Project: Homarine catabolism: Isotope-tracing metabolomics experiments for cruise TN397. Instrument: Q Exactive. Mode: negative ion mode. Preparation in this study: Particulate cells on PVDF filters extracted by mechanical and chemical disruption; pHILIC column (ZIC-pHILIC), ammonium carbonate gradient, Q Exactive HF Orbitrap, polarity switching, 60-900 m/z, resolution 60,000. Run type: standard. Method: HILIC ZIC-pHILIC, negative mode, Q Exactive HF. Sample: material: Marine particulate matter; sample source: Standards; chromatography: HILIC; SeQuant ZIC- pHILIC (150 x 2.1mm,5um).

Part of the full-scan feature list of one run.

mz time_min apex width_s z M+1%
207.0884 23.89 5.7e4 29 - -
135.9817 23.89 5.6e4 18 - -
172.0066 23.89 4.3e4 6 - -
176.0653 23.89 4.1e4 7 - -
214.0807 23.90 8.0e4 20 - -
92.9662 23.90 5.5e4 15 - -
134.0237 23.90 3.9e4 6 - -
68.0242 23.92 6.0e4 11 - -
144.0293 23.92 5.6e4 17 - -
125.0710 23.94 6.0e4 42 - -
151.0252 23.94 5.5e4 15 - -
114.0549 23.94 4.3e4 21 - -
127.0502 23.95 3.7e5 28 - -
213.0734 23.95 8.0e4 20 - -
115.0291 23.95 7.8e4 65 - -
80.0003 23.95 5.0e4 7 - -
122.0712 23.95 4.8e4 9 - -
93.0195 23.97 6.7e4 24 - -
87.0269 23.97 6.4e4 9 - -
142.0400 23.97 6.1e4 30 - -
198.0225 23.97 4.5e4 10 - -
176.0823 23.97 4.4e4 8 - -
215.0093 23.97 4.4e4 7 - -
223.0832 23.97 4.3e4 7 - -
118.0037 23.98 4.7e4 14 - -
108.0385 24.01 6.9e4 51 - -
163.0505 24.01 6.8e4 25 - -
207.0883 24.01 6.5e4 28 - -
157.0610 24.01 6.4e4 10 - -
113.0233 24.01 6.3e4 46 - -
61.0017 24.03 3.6e5 6 - -
126.0662 24.03 7.2e4 28 - -
119.0604 24.03 5.9e4 7 - -
191.0932 24.03 5.3e4 14 - -
111.0439 24.03 4.3e4 5 - -
82.0399 24.04 4.8e5 15 - -
116.0243 24.04 2.3e5 43 - -
216.0888 24.04 1.0e5 46 - -
101.9821 24.04 6.0e4 12 - -
197.0675 24.04 4.2e4 12 - -
111.0553 24.06 4.2e5 43 - -
77.0133 24.06 5.9e4 28 - -
163.0254 24.06 4.3e4 13 - -
244.0839 24.06 3.9e4 11 - -
120.9712 24.06 3.8e4 5 - -
120.0556 24.07 4.0e5 61 - -
96.9589 24.07 2.2e5 5 - -
200.0573 24.07 5.7e4 26 - -
185.0463 24.07 4.5e4 10 - -
117.0447 24.09 7.8e4 32 - -
204.0886 24.09 6.9e4 14 - -
171.1383 24.09 6.8e4 71 - -
166.0251 24.09 5.4e4 19 - -
226.8800 24.09 4.3e4 9 - -
184.0721 24.09 3.9e4 6 - -
185.0826 24.09 3.7e4 10 - -
161.0824 24.09 3.6e4 9 - -
61.0270 24.11 9.5e4 35 - -
214.0813 24.11 6.3e4 19 - -
106.0160 24.11 6.1e4 14 - -
144.0194 24.11 5.8e4 8 - -
97.0283 24.11 4.3e4 7 - -
126.0186 24.12 1.5e5 31 - -
227.0572 24.12 4.7e4 9 - -
123.0189 24.14 4.5e5 49 - -
87.0076 24.14 3.8e5 44 - -
61.0269 24.15 1.0e5 22 - -
111.9879 24.15 6.9e4 68 - -
138.9134 24.15 5.4e4 22 - -
94.0117 24.15 5.1e4 6 - -
61.0361 24.17 1.2e5 29 - -
164.0652 24.17 5.3e4 15 - -
139.0615 24.17 5.2e4 17 - -
174.0301 24.18 4.9e4 7 - -
143.0354 24.18 4.9e4 22 - -
124.0029 24.18 4.4e4 18 - -
157.0113 24.20 7.5e4 36 - -
127.0390 24.20 5.7e4 30 - -
176.0652 24.22 6.1e4 9 - -
61.9981 24.23 1.0e5 32 - -
120.0273 24.23 5.7e4 10 - -
118.0134 24.26 5.0e4 7 - -
226.8779 24.26 4.3e4 7 - -
96.9762 24.30 4.3e4 6 - -
112.9844 24.31 4.0e4 5 - -
151.0253 24.33 6.5e4 9 - -
61.0430 24.33 6.3e4 15 - -
101.9821 24.34 6.5e4 23 - -
109.0032 24.36 1.7e5 51 - -
61.0359 24.36 1.3e5 17 - -
61.0087 24.36 9.5e4 42 - -
132.0292 24.36 7.0e4 11 - -
135.9441 24.36 6.0e4 49 - -
131.0453 24.36 5.0e4 15 - -
87.0269 24.37 6.4e4 21 - -
164.0821 24.37 6.3e4 22 - -
157.0246 24.37 6.0e4 21 - -
184.0358 24.37 4.5e4 12 - -
236.0788 24.39 3.7e4 9 - -
206.0680 24.40 6.6e4 43 - -
107.0114 24.40 5.9e4 10 - -
118.0036 24.40 5.8e4 35 - -
84.0207 24.40 5.6e4 11 - -
115.0026 24.40 5.5e4 13 - -
244.0839 24.40 5.0e4 6 - -
178.0252 24.40 4.9e4 7 - -
230.0682 24.42 6.0e4 29 - -
84.0443 24.42 4.6e4 11 - -
110.0236 24.43 3.7e5 69 - -
120.0192 24.43 3.3e5 77 - -
135.0190 24.43 2.7e5 49 - -
96.0556 24.43 1.6e5 38 - -
77.0133 24.43 9.3e4 18 - -
61.0039 24.43 8.9e4 10 - -
106.0160 24.43 8.4e4 12 - -
197.0676 24.43 5.3e4 17 - -
204.0527 24.43 4.3e4 8 - -
183.0406 24.43 4.3e4 10 - -
158.0462 24.45 5.6e4 32 - -
61.0012 24.47 4.7e5 6 - -
61.0044 24.47 7.2e4 6 - -
159.0403 24.47 6.2e4 20 - -
186.0513 24.47 5.1e4 9 - -
104.0342 24.47 5.0e4 8 - -
99.9879 24.48 6.1e4 18 - -
185.0564 24.48 4.9e4 7 - -
198.0226 24.48 4.8e4 7 - -
61.0270 24.50 8.9e4 12 - -
91.0389 24.50 8.4e4 105 - -
172.9762 24.50 5.1e4 28 - -
171.1383 24.50 4.9e4 14 - -
89.0133 24.51 2.0e5 53 - -
147.0555 24.51 6.9e4 21 - -
113.0233 24.51 6.5e4 25 - -
120.9713 24.51 6.3e4 13 - -
198.0516 24.51 6.1e4 30 - -
115.0057 24.51 3.8e4 16 - -
63.9613 24.53 5.7e4 14 - -
204.0885 24.53 4.7e4 11 - -
117.0546 24.53 3.7e4 8 - -
115.0026 24.55 6.2e4 9 - -
117.0181 24.56 1.9e5 69 - -
94.0116 24.56 5.3e4 8 - -
178.0252 24.56 4.2e4 5 - -
61.0083 24.58 7.4e4 10 - -
214.0801 24.58 6.4e4 16 - -
81.0082 24.58 5.5e4 7 - -
235.0833 24.58 5.1e4 8 - -
148.0143 24.58 4.9e4 25 - -
66.0166 24.59 7.5e4 17 - -
223.0834 24.59 6.0e4 7 - -
228.0888 24.59 5.2e4 13 - -
172.0066 24.59 4.6e4 11 - -
107.0114 24.59 4.2e4 9 - -
206.0566 24.59 4.2e4 12 - -
112.9982 24.61 2.6e5 65 - -
128.0343 24.61 2.1e5 44 - -
174.9405 24.61 6.3e4 18 - -
164.0569 24.61 4.3e4 9 - -
88.0392 24.62 9.2e4 74 - -
80.0004 24.62 7.7e4 26 - -
139.0616 24.62 7.3e4 15 - -
219.0884 24.62 7.2e4 47 - -
214.0810 24.62 5.1e4 12 - -
88.0029 24.64 3.0e5 72 - -
112.0393 24.64 2.6e5 68 - -
135.0302 24.64 2.4e5 75 - -
185.0462 24.64 7.0e4 22 - -
127.0139 24.65 2.1e5 25 - -
131.0453 24.65 6.2e4 14 - -
188.0459 24.65 5.9e4 13 - -
143.0354 24.65 5.7e4 20 - -
183.0406 24.65 4.5e4 8 - -
96.9589 24.67 3.9e5 6 - -
198.0780 24.67 5.0e4 8 - -
91.0389 24.69 6.2e4 17 - -
164.0651 24.69 5.7e4 8 - -
174.0779 24.69 4.5e4 8 - -
151.0140 24.70 6.0e4 38 - -
165.0491 24.70 5.0e4 22 - -
138.9134 24.72 5.5e4 24 - -
98.0429 24.73 6.8e4 34 - -
126.0663 24.73 6.1e4 17 - -
126.0186 24.75 1.9e5 50 - -
208.0724 24.75 4.8e4 17 - -
191.0932 24.75 4.7e4 11 - -
166.9515 24.75 4.3e4 7 - -
93.0334 24.76 4.8e5 79 - -
184.0623 24.76 4.6e4 16 - -
163.0254 24.78 5.8e4 22 - -
139.0616 24.78 4.0e4 6 - -
68.0242 24.79 7.7e4 12 - -
142.0137 24.79 3.9e4 7 - -
169.0247 24.81 6.2e4 19 - -
215.0095 24.81 4.5e4 8 - -
169.0612 24.83 7.6e4 35 - -
61.9695 24.83 5.2e4 9 - -
178.0252 24.83 4.5e4 7 - -
211.9120 24.84 5.8e4 9 - -
152.9827 24.84 4.6e4 14 - -
